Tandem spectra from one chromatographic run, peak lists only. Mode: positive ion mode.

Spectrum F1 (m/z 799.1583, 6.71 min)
123.041 : 19
181.083 : 12
195.098 : 11
197.076 : 12
199.108 : 24
253.103 : 10
270.146 : 86
282.182 : 23
299.170 : 12
329.158 : 18
355.198 : 100
356.201 : 24
384.226 : 17
385.181 : 10
440.250 : 11
441.207 : 12
454.268 : 44
456.276 : 11
477.317 : 11
584.344 : 14
669.393 : 13
670.392 : 11

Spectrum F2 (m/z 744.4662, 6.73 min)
123.041 : 3
137.057 : 3
181.083 : 3
193.082 : 2
195.099 : 2
197.077 : 3
199.110 : 1
209.079 : 2
211.097 : 1
223.094 : 1
255.121 : 2
270.145 : 4
282.181 : 2
295.155 : 1
311.149 : 1
355.199 : 5
385.184 : 2
454.268 : 1
688.406 : 7
689.408 : 2
690.419 : 5
744.466 : 100

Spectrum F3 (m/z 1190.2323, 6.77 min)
355.197 : 53
440.247 : 14
454.269 : 96
455.268 : 23
653.363 : 18
667.379 : 61
668.377 : 22
738.411 : 19
752.430 : 80
753.435 : 32
823.469 : 29
824.463 : 14
837.483 : 100
838.488 : 41
839.487 : 12
908.518 : 26
909.524 : 14
1106.657 : 57
1107.658 : 27
1108.638 : 23
1122.653 : 16
1123.653 : 13

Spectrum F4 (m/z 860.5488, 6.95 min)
123.041 : 1
804.487 : 3
805.488 : 2
858.533 : 11
860.549 : 100

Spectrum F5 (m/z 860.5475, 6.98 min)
123.041 : 2
137.058 : 2
181.084 : 1
193.083 : 1
197.080 : 1
209.079 : 2
211.096 : 1
223.094 : 1
253.104 : 2
255.119 : 1
295.149 : 1
311.146 : 1
355.199 : 1
367.171 : 1
403.193 : 1
443.228 : 1
802.469 : 2
803.468 : 1
804.490 : 3
805.492 : 1
858.534 : 56
860.549 : 100

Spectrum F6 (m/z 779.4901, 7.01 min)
123.041 : 3
137.056 : 2
181.083 : 2
193.084 : 1
195.100 : 1
197.077 : 2
209.079 : 1
211.095 : 2
237.109 : 3
251.124 : 2
255.117 : 2
270.141 : 1
311.153 : 1
329.163 : 1
355.195 : 2
397.182 : 1
403.190 : 2
721.412 : 4
722.414 : 2
723.427 : 5
777.475 : 86
779.491 : 100

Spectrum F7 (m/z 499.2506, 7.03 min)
121.062 : 28
123.042 : 100
137.056 : 50
179.067 : 34
181.085 : 73
183.064 : 21
193.082 : 36
195.098 : 47
197.076 : 48
209.077 : 30
211.091 : 24
221.114 : 23
223.097 : 27
235.132 : 27
237.110 : 58
251.123 : 23
253.141 : 22
255.123 : 22
295.151 : 31
311.144 : 25
369.181 : 24
497.281 : 30

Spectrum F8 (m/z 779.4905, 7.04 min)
123.041 : 3
137.058 : 1
181.084 : 2
183.063 : 1
193.083 : 1
197.077 : 2
209.080 : 2
237.112 : 1
251.126 : 1
255.119 : 1
267.120 : 1
271.114 : 1
279.161 : 1
325.161 : 1
355.202 : 1
403.195 : 1
721.412 : 1
722.423 : 1
723.428 : 5
724.433 : 1
777.476 : 30
779.490 : 100

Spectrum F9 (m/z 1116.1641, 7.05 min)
270.143 : 15
355.199 : 46
356.201 : 10
440.249 : 10
454.266 : 62
455.269 : 13
667.378 : 31
752.428 : 43
753.434 : 12
823.464 : 8
837.482 : 55
838.485 : 30
1101.700 : 15
1102.714 : 13
1105.736 : 17
1106.736 : 14
1107.724 : 15
1108.646 : 9
1108.721 : 14
1113.671 : 11
1114.173 : 10
1116.162 : 100

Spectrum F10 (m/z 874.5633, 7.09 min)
123.043 : 9
137.058 : 5
179.064 : 5
181.081 : 5
197.080 : 6
209.077 : 6
211.096 : 4
253.105 : 6
255.123 : 7
267.119 : 6
269.136 : 5
295.155 : 6
311.149 : 5
425.220 : 6
443.229 : 5
455.229 : 4
459.218 : 5
515.250 : 4
517.255 : 4
813.546 : 4
872.548 : 100
874.563 : 88

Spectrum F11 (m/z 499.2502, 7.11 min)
123.042 : 100
137.057 : 60
165.052 : 27
179.068 : 53
179.101 : 31
181.084 : 91
183.064 : 32
193.086 : 28
195.097 : 46
197.078 : 56
209.080 : 62
221.118 : 32
223.095 : 34
237.109 : 75
251.126 : 41
253.105 : 44
255.121 : 60
267.122 : 31
295.153 : 56
311.149 : 31
369.188 : 27
497.274 : 28

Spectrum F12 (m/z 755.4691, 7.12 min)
123.042 : 19
137.056 : 22
165.053 : 8
181.084 : 11
183.063 : 10
195.099 : 9
197.078 : 14
209.079 : 27
223.097 : 11
251.126 : 12
253.105 : 14
267.122 : 10
295.151 : 11
323.149 : 12
325.164 : 9
329.159 : 11
369.189 : 10
385.185 : 9
397.186 : 10
399.201 : 13
753.363 : 9
755.470 : 100

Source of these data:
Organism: Trichoderma polysporum
Acquired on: impact HD
Preparation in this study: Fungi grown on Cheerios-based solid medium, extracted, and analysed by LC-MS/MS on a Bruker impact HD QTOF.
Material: fungal culture extract
Medium: Cheerios-based medium
Dataset: Metabolomic fungi samples grown on a Cheerios-based medium UPDATED
Repository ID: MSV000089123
